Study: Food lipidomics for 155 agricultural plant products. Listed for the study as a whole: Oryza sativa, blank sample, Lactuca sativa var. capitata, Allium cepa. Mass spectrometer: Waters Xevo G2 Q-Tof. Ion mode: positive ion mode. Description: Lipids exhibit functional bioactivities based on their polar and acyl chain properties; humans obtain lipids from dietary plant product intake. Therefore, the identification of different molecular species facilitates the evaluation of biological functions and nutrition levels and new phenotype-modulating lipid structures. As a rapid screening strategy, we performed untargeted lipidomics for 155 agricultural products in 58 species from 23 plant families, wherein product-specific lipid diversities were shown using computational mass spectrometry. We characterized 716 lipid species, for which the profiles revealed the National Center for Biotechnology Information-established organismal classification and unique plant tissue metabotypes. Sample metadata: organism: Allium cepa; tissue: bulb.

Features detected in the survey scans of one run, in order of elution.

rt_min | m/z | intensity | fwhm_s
7.42 | 906.723 | 3.4e2 | 3
7.42 | 949.767 | 3.4e2 | 3
7.42 | 948.743 | 3.3e2 | 4
7.42 | 1023.813 | 3.1e2 | 5
7.43 | 1022.832 | 6.4e2 | 6
7.43 | 139.121 | 2.8e2 | 5
7.43 | 691.516 | 2.8e2 | 5
7.44 | 1008.842 | 5.1e2 | 6
7.46 | 118.087 | 5.1e2 | 3
7.47 | 896.772 | 6.0e2 | 3
7.47 | 784.582 | 3.0e2 | 4
7.47 | 207.161 | 2.8e2 | 3
7.48 | 750.699 | 9.5e2 | 5
7.48 | 1009.838 | 3.9e2 | 3
7.48 | 855.721 | 9.3e2 | 4
7.48 | 279.163 | 3.6e2 | 1
7.49 | 199.171 | 5.5e2 | 1
7.49 | 714.497 | 4.0e2 | 4
7.49 | 783.578 | 4.1e2 | 3
7.50 | 188.958 | 9.1e2 | 21
7.50 | 751.692 | 5.1e2 | 5
7.51 | 690.508 | 5.7e2 | 4
7.51 | 766.686 | 5.5e2 | 2
7.51 | 167.035 | 5.3e2 | 6
7.51 | 712.494 | 4.7e2 | 10
7.51 | 688.643 | 3.3e2 | 2
7.51 | 921.763 | 9.9e2 | 3
7.51 | 710.491 | 2.8e2 | 3
7.51 | 758.555 | 5.3e2 | 2
7.51 | 716.523 | 3.6e2 | 3
7.51 | 1467.033 | 3.6e2 | 5
7.52 | 917.794 | 1.1e3 | 3
7.52 | 149.931 | 9.4e2 | 21
7.52 | 695.466 | 6.3e2 | 2
7.52 | 338.346 | 5.3e2 | 2
7.52 | 759.575 | 4.0e2 | 4
7.52 | 171.147 | 6.0e2 | 2
7.52 | 687.635 | 5.7e2 | 2
7.52 | 883.742 | 5.1e2 | 2
7.52 | 690.485 | 4.9e2 | 2
